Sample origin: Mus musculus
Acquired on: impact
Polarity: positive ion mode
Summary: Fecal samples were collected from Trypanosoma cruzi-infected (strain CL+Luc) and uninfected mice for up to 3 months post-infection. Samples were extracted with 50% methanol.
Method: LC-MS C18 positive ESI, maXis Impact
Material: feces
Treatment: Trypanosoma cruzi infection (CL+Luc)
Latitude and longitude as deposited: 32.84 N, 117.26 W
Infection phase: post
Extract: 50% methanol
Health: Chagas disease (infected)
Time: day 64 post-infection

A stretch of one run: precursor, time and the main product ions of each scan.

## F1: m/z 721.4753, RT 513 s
strong (>30%): 721.4743
medium (5-30%): 117.0969
weak (<5%): 87.0513 99.0870 103.0463 115.0821 133.0916 157.1100 157.1273 161.0864 175.1382 177.1214 179.1026 186.1278 233.1780 255.1620 313.2037 331.2100 371.2439 375.2038 389.2545 433.2374 447.2970 491.2842 505.3320 549.3260 550.3319 563.3785 607.3673 665.4103 666.4141 692.4785 692.9788 718.1245 718.4641 718.7977

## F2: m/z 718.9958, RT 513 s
strong (>30%): 117.0973 175.1380 186.1289 233.1784 389.2536 433.2390 491.2847 607.3653
medium (5-30%): 87.0522 99.0876 103.0440 115.0817 133.0937 157.1118 161.0848 208.1268 215.1482 237.1432 277.1653 291.2156 313.2025 331.2103 375.2024 376.2068 447.2970 492.2914 505.3306 549.3264 563.3848 608.3732 665.4057 666.4156 692.4662 692.9659 715.4764 715.9854

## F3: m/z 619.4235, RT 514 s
strong (>30%): 89.0676 99.0854 115.0805 117.0974 133.0935 157.1284 175.1377 177.1175 233.1820 389.2578 433.2704 447.2932 549.3620 563.3701 597.3481 616.3904 617.4437
medium (5-30%): 87.0510 313.2068 349.1853 403.2444 419.2615 493.3040 505.3376 561.3770 561.7104 571.8610 583.3861 616.0510 616.7309 617.4022

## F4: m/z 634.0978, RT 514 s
strong (>30%): 117.0973 133.0921 157.1286 175.1376 233.1787 313.2029 331.2116 389.2545 447.2945 505.3359 563.3768 621.4230
medium (5-30%): 87.0493 89.0663 99.0879 108.0929 115.0806 144.0838 177.1182 186.1298 371.2475 429.2823 448.2937 506.3093 525.2861 564.3817 576.3864 576.7188 583.3224 593.3738 622.4193 631.0552 632.4001

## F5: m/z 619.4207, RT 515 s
strong (>30%): 87.0507 89.0662 99.0870 115.0816 117.0964 133.0917 157.1266 175.1383 177.1130 233.1799 313.2026 331.2109 389.2492 426.2618 447.2927 481.2680 505.3391 539.3062 563.3801 597.3474 616.0551 616.4036 617.3727
medium (5-30%): 368.2101 393.2098 404.2306 561.3705 617.4612

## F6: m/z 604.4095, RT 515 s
strong (>30%): 117.0966 133.0923 157.1281 175.1373 177.1180 331.2097 369.3541 371.2421 385.3488 389.2530 447.2920 505.3332 553.3380 563.3643 581.3627 601.3922
medium (5-30%): 87.0518 89.0681 115.0802 313.2023 411.2401 437.2378 463.2903 561.3542 601.7227

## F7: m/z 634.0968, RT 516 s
strong (>30%): 99.0876 117.0975 175.1382 389.2544 447.2936 505.3372 563.3769 621.4229
medium (5-30%): 87.0502 89.0675 108.0935 115.0802 133.0915 157.1096 177.1189 186.1302 233.1804 313.1990 331.2103 371.2406 390.2584 445.2819 448.3009 503.3145 506.3446 564.3463 564.3811 576.0507 576.3865 583.3366 593.3749 622.4246 630.7378 631.3915

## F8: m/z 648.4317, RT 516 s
strong (>30%): 648.4254
medium (5-30%): 89.0666 117.0974 175.1370 389.2565 447.2917 505.3371 563.3726 590.7320 591.0640 591.4009 612.4176 612.9163 613.4211 645.0806 645.4108 645.4681 645.7441
weak (<5%): 131.0769 133.0895 157.1087 157.1291 233.1792 313.1990 331.2152 337.2334 403.2310 461.2770 499.2998 528.3253 557.3416 565.3640 606.3947 627.3600 635.3958 646.4836

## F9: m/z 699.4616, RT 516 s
strong (>30%): 699.4607
medium (5-30%): 117.0978
weak (<5%): 81.0394 87.0510 89.0660 99.0875 115.0800 117.0591 131.0760 133.0931 157.1123 175.1017 175.1377 177.1174 186.1291 233.1773 255.1597 313.2005 371.2401 389.2501 393.2127 447.2883 477.2994 505.3052 506.3154 535.3410 563.3438 621.3853 639.4144 639.7590 670.4571 679.4290 681.4464 696.4637 697.0828 697.4220

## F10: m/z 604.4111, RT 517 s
strong (>30%): 87.0517 89.0675 117.0972 133.0894 175.1385 255.1586 313.2024 331.2133 369.3535 389.2536 433.2618 437.2408 447.2955 448.2963 491.3061 495.2798 505.3385 549.3468 563.3734 601.3856 601.7160
medium (5-30%): 99.0881 115.0829 157.1077 233.1790 371.2431 404.2401 415.2615 462.2858

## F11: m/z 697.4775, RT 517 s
strong (>30%): 87.0490 99.0868 117.0609 117.0971 133.0903 157.1286 175.1378 186.1275 233.1805 313.2034 389.2232 389.2469 447.2605 447.2908 505.3073 563.3431 639.4252 670.4601 670.9588 679.4261
medium (5-30%): 81.0397 115.0816 144.0842 157.1087 175.1037 177.1186 255.1609 291.2195 331.2168 564.3488 621.3821 639.7618 680.4431 694.4572 695.9702

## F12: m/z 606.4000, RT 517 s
strong (>30%): 606.3988
medium (5-30%): 117.0982 175.1387 389.2544 447.2945 505.3395
weak (<5%): 87.0521 115.0799 133.0918 144.0823 157.1289 233.1784 313.2031 331.2142 369.3520 375.2268 385.3495 390.2572 404.2406 429.2868 437.2356 462.2839 491.2998 520.3226 549.3407 553.3234 563.3785 564.3810 603.3753 603.4120 603.7064 604.0515 604.4084

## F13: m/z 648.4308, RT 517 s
strong (>30%): 648.4266
medium (5-30%): 117.0970 175.1380 389.2516 447.2914 590.7310 612.4164 612.9173 613.4197 644.7475 645.0786 645.4146 645.4695 645.7513 646.0743
weak (<5%): 87.0513 115.0813 133.0906 186.1289 233.1797 255.1616 313.2018 331.2130 403.2344 461.2760 505.3362 563.3707 577.3559 591.0654 591.4009 622.4161 627.3597 646.3824 646.4307 646.4811

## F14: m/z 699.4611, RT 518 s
strong (>30%): 699.4600
medium (5-30%): 117.0974
weak (<5%): 87.0505 89.0668 99.0879 115.0833 117.0597 133.0912 157.1092 157.1287 175.1001 175.1385 177.1172 186.1284 233.1786 313.2011 331.2088 389.2201 390.2191 447.2610 447.2952 448.2643 505.3026 535.3334 563.3482 564.3441 621.3865 623.3995 639.4223 639.7713 670.4608 670.9567 679.4221 680.4330 697.0787 697.4198

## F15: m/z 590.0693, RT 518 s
strong (>30%): 99.0879 117.0972 133.0912 175.1382 313.2014 331.2119 371.2436 389.2528 393.2129 447.2961 505.3347 563.3737 567.3343
medium (5-30%): 89.0666 144.0814 157.1281 389.2159 451.2527 469.2971 487.3232 498.3134 568.3349 586.7030 587.4049

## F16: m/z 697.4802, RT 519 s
strong (>30%): 117.0978 175.1378 389.2169 389.2518 447.2580 447.2934 505.3010 563.3458 621.3829 670.4584 670.9667 679.4219
medium (5-30%): 87.0518 99.0865 115.0826 117.0608 133.0909 157.1089 175.1032 186.1289 233.1800 255.1561 313.2053 371.2399 419.2601 487.3216 505.3388 622.3849 639.4257 639.7684 661.4517 671.4625 680.4272 693.9747 694.4547 695.4539

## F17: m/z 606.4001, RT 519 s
strong (>30%): 606.3964
medium (5-30%): 117.0971 175.1367 313.2018 389.2513 433.2618 447.2929 505.3423 553.3262 563.3803 603.4093
weak (<5%): 133.0936 233.1784 255.1621 331.2160 346.2010 390.2612 404.2416 437.2373 448.2966 462.2786 491.3013 495.2790 503.3277 506.3392 520.3225 549.3422 604.3864 604.6948

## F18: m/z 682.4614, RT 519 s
strong (>30%): 87.0511 89.0663 115.0818 117.0980 133.0917 144.0836 175.1378 177.1168 188.1100 233.1794 679.4528
medium (5-30%): 99.0873 108.0923 134.0949 157.1266 345.2079 353.2083 389.2463 419.2486 449.2704 481.2643 498.3097 507.3160 509.2922 523.3154 535.3491 623.4020 625.0852 625.4273 639.3976 679.7662 680.4442

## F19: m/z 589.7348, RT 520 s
strong (>30%): 117.0976 133.0918 175.1373 233.1787 313.2012 331.2122 389.2540 393.2095 411.2506 447.2953 448.3004 469.2913 505.3364 563.3784 567.3365 586.7141 587.3822
medium (5-30%): 89.0662 115.0819 371.2352 440.2764 451.2524 498.8174 509.2935 556.3563 561.3606 568.3342 585.3782 586.3829 587.0445

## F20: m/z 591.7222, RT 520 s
strong (>30%): 591.7216
medium (5-30%): 117.0971 313.2037 331.2107 389.2567 393.2093 447.2933 498.3120 505.3384 509.2983 563.3750 567.3386
weak (<5%): 87.0521 89.0658 99.0863 144.0809 175.1394 177.1167 233.1810 324.1877 371.2381 390.2595 411.2509 440.2687 448.2987 451.2549 469.2897 503.3168 527.3306 568.3325 589.0269 589.3669

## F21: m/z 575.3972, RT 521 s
strong (>30%): 117.0967 175.1378 313.2020 331.2114 349.1874 389.2547 407.2244 447.2938 505.3329
medium (5-30%): 87.0508 99.0862 115.0839 133.0929 233.1800 255.1602 363.1669 371.2442 418.2577 445.2796 448.2908 465.2673 476.2933 506.3405 523.3093 534.3389 563.3776 564.3716 572.0443 572.3739

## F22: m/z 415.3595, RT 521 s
strong (>30%): 151.0807
medium (5-30%): 152.0858 177.0946 191.1115
weak (<5%): 85.1087 109.0701 192.1140 205.1264

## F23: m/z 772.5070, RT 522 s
strong (>30%): 772.5081
medium (5-30%): 117.0968
weak (<5%): 87.0509 99.0868 103.0460 108.0925 115.0814 157.1095 157.1280 172.0944 175.1379 186.1277 205.1112 215.1494 233.1794 291.2179 313.2044 331.2120 361.1875 371.2416 389.2538 419.2404 447.2948 477.2680 505.3351 535.3043 563.3802 593.3519 621.4191 651.3955 679.4706 709.4324 710.4376 737.5031 767.4763 768.4823

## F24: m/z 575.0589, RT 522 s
strong (>30%): 99.0872 117.0979 133.0913 175.1375 313.2008 331.2076 349.1834 371.2433 389.2520 418.2559 447.2914 505.3316 523.3107 563.3690 572.0297
medium (5-30%): 89.0661 157.1261 177.1179 255.1588 360.2138 390.2585 407.2251 429.2862 448.2935 465.2718 534.3359 545.3687 571.7036 573.4141

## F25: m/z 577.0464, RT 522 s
strong (>30%): 577.0444
medium (5-30%): 117.0968 175.1399 331.2122 389.2507 447.2922 505.3329 563.3767
weak (<5%): 99.0898 133.0907 144.0828 177.1190 233.1807 255.1649 313.1991 349.1846 371.2455 390.2639 418.2641 448.2958 465.2671 476.2914 487.3221 503.3254 523.3080 574.7094 575.0474

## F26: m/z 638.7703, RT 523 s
strong (>30%): 99.0876 115.0829 117.0969 133.0916 144.0829 157.1280 175.1390 177.1175 233.1792 313.2012 389.2545 419.2646 435.2597 447.2920 505.3365 521.3295 565.3618 621.4186 635.4156 635.7441 636.0780
medium (5-30%): 87.0524 89.0659 393.2080 463.2888 493.3031 507.3112 579.3706 581.0583 593.3902

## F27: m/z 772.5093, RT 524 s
strong (>30%): 772.5098
medium (5-30%): 117.0973 175.1373
weak (<5%): 87.0520 99.0869 103.0454 115.0822 157.1092 157.1262 172.0942 176.1426 186.1289 205.1135 215.1487 233.1793 255.1591 313.2010 331.2167 361.1854 371.2466 389.2557 419.2294 447.2919 448.3001 477.2671 505.3387 535.3155 563.3708 593.3492 594.3548 651.3954 709.4404 710.4426 737.5065 767.4780 768.4819

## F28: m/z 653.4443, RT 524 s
strong (>30%): 89.0668 99.0882 115.0804 117.0973 133.0915 144.0807 157.1264 175.1396 177.1169 389.2527 447.2989 505.3414 563.3868 595.3978 621.4303 650.4214 650.7640
medium (5-30%): 166.0973 233.1789 313.2004 331.2128 393.2141 419.2493 429.2885 447.2681 448.2765 506.8107 583.3322 595.7343 622.4108 623.4031 641.3789 650.0881

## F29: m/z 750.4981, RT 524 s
strong (>30%): 750.4957
medium (5-30%): 117.0973 747.4836 747.8215 748.1567
weak (<5%): 87.0512 99.0882 103.0455 157.1088 157.1304 161.0866 175.1384 179.1031 186.1285 233.1794 313.2030 331.2123 371.2415 375.1998 389.2549 433.2429 447.2962 487.3253 491.2862 505.3329 549.3263 563.3783 607.3660 608.3734 621.4148 665.4075 666.4144 723.4514 724.4504 748.4926 748.8267

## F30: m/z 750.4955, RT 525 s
strong (>30%): 750.4962
medium (5-30%): 747.4873 747.8207 748.1583
weak (<5%): 87.0521 99.0878 103.0464 115.0816 117.0978 133.0921 157.1106 157.1272 161.0860 175.1383 186.1289 233.1796 313.2043 331.2145 375.2024 389.2515 390.2580 433.2399 447.2947 487.3274 491.2849 505.3371 549.3257 563.3777 607.3681 621.4245 665.4102 688.4626 721.9965 723.4476 748.4883 748.8217

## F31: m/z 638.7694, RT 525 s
strong (>30%): 87.0515 115.0826 117.0977 133.0920 157.1286 175.1378 177.1163 233.1780 313.2023 389.2524 433.2777 447.2957 505.3386 539.3046 563.3805 621.4160
medium (5-30%): 89.0658 99.0881 166.0974 371.2406 419.2630 448.2980 597.3450 600.3839 607.4006 623.4067 635.7498 636.4098

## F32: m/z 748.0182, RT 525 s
strong (>30%): 117.0962 157.1289 175.1370 233.1789 744.5051 744.8457 745.1848 745.5157 745.8517
medium (5-30%): 89.0673 99.0870 103.0451 108.0911 115.0819 157.1117 161.0871 186.1295 215.1483 219.1281 313.1988 331.2156 375.2040 389.2544 433.2434 447.2951 491.2823 505.3344 549.3273 607.3676 621.4228 665.4051 688.4574 723.4569 744.0034 745.0035 746.1761

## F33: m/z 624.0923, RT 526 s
strong (>30%): 89.0682 115.0805 117.0977 133.0916 157.1271 175.1383 313.2036 331.2114 389.2523 390.2585 447.2957 477.3083 491.3077 505.3390 563.3795 611.3647 621.0729 621.4131 622.0333
medium (5-30%): 103.0435 166.0951 177.1183 178.1219 233.1799 377.2182 567.3029 579.3683 620.7279 622.4280

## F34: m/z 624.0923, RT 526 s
strong (>30%): 89.0682 99.0873 115.0813 117.0971 133.0913 175.1377 177.1166 313.2032 331.2155 389.2536 447.2947 505.3372 563.3807 620.7411 621.0721 621.4078 622.0313
medium (5-30%): 87.0518 144.0825 157.1275 233.1774 375.2318 377.2143 433.2800 477.3074 491.3158 520.3281 549.3589 579.3628 611.3564

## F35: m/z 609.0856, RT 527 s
strong (>30%): 87.0505 89.0656 115.0824 117.0976 133.0912 175.1378 177.1169 331.2165 389.2521 447.2937 477.3059 505.3359 606.0617 606.3957 606.7299
medium (5-30%): 99.0862 233.1754 313.2009 405.2455 407.1888 435.2567 487.3291 507.3201 535.3453 551.3453 563.3743 567.3295 579.3790 581.3517 595.3711 607.0646 607.4110

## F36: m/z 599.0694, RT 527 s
strong (>30%): 117.0977 596.0601 596.3928 596.7277
medium (5-30%): 99.0871 103.0445 133.0901 157.1140 175.1365 233.1795 313.2016 363.1634 371.2437 389.2529 390.2613 396.2272 421.2097 429.2823 447.2998 483.2908 505.3362 541.3359 563.3798 595.3315 597.0654 597.3972
weak (<5%): 331.2113

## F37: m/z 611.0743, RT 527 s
strong (>30%): 611.0702
medium (5-30%): 89.0671 99.0882 117.0967 133.0928 175.1389 331.2149 389.2532 393.2083 407.1904 447.2946 505.3346 563.3755 608.0475 608.3830 608.7149 609.3707
weak (<5%): 87.0515 177.1174 233.1822 313.1989 371.2481 440.2697 476.2841 609.0418

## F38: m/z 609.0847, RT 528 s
strong (>30%): 89.0671 115.0813 117.0969 133.0921 144.0842 175.1377 177.1169 233.1779 313.2036 331.2144 371.2476 389.2534 393.2113 447.2977 451.2546 505.3354 506.3364 563.3799 567.3378 606.0639 606.3909
medium (5-30%): 87.0521 99.0856 103.0460 157.1263 448.2982 606.7289

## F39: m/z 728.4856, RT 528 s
strong (>30%): 728.4836
medium (5-30%): 117.0974
weak (<5%): 87.0515 89.0651 99.0874 108.0928 115.0817 117.0611 133.0921 157.1121 157.1274 175.1006 175.1385 186.1275 215.1489 233.1790 306.2812 313.2020 331.1734 389.2189 389.2529 447.2600 447.2939 505.3005 505.3405 563.3485 621.3867 673.4476 679.4384 680.4374 699.4832 699.9791 703.4587 703.7945 704.1298 725.4647

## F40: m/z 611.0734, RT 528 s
strong (>30%): 611.0703
medium (5-30%): 99.0868 117.0970 133.0912 175.1372 233.1806 389.2525 393.2122 447.2946 505.3380 563.3755 567.3313 608.3790 609.3701
weak (<5%): 115.0811 157.1237 313.2036 331.2130 390.2559 411.2503 440.2707 448.2979 469.2927 498.3122 509.3058 556.3541 608.0505 608.7205 609.0383
